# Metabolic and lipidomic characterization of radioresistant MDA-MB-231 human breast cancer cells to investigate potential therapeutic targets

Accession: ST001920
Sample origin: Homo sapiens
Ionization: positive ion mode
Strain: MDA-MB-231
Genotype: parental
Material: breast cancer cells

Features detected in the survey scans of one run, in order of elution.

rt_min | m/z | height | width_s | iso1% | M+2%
1.47 | 610.3 | 3.2e4 | 2 | - | -
1.47 | 592.6 | 3.0e4 | 3 | 61 | -
1.47 | 594.1 | 2.8e4 | 11 | - | -
1.47 | 614.9 | 2.1e4 | 8 | - | -
1.47 | 1034.7 | 2.1e4 | 1 | 98 | -
1.47 | 576.4 | 2.0e4 | 2 | - | -
1.47 | 1088.1 | 1.7e4 | 4 | - | -
1.47 | 624.5 | 2.3e4 | 1 | - | -
1.47 | 836.7 | 2.0e4 | 3 | - | -
1.47 | 623.0 | 2.0e4 | 15 | - | -
1.47 | 585.5 | 1.8e4 | 0 | - | -
1.47 | 895.5 | 1.8e4 | 3 | - | -
1.47 | 680.0 | 1.7e4 | 12 | - | -
1.47 | 826.4 | 1.6e4 | 2 | - | -
1.47 | 754.4 | 1.6e4 | 8 | 56 | -
1.47 | 684.1 | 1.9e4 | 4 | - | -
1.47 | 828.8 | 1.9e4 | 1 | 49 | -
1.47 | 592.0 | 1.8e4 | 2 | - | -
1.47 | 1035.4 | 1.6e4 | 3 | - | -
1.47 | 1043.6 | 1.6e4 | 2 | - | -
1.47 | 718.4 | 2.6e4 | 6 | - | -
1.47 | 641.5 | 2.2e4 | 5 | - | -
1.47 | 721.3 | 2.2e4 | 4 | - | -
1.47 | 811.6 | 2.0e4 | 7 | - | -
1.47 | 825.0 | 1.8e4 | 3 | - | -
1.48 | 814.9 | 2.6e4 | 15 | 75 | -
1.48 | 774.7 | 2.3e4 | 9 | - | -
1.48 | 798.5 | 2.1e4 | 5 | - | -
1.48 | 783.9 | 2.0e4 | 2 | - | -
1.48 | 624.0 | 1.9e4 | 10 | - | -
1.48 | 1070.9 | 1.7e4 | 6 | - | -
1.48 | 1027.7 | 1.7e4 | 9 | - | -
1.48 | 823.1 | 2.8e4 | 3 | - | -
1.48 | 985.3 | 2.8e4 | 6 | - | -
1.48 | 806.6 | 2.1e4 | 7 | 63 | -
1.48 | 783.5 | 2.1e4 | 11 | - | -
1.48 | 627.0 | 2.0e4 | 1 | - | -
1.48 | 832.6 | 2.3e4 | 7 | 70 | -
1.48 | 806.3 | 1.9e4 | 9 | - | -
1.48 | 632.9 | 1.8e4 | 12 | - | -
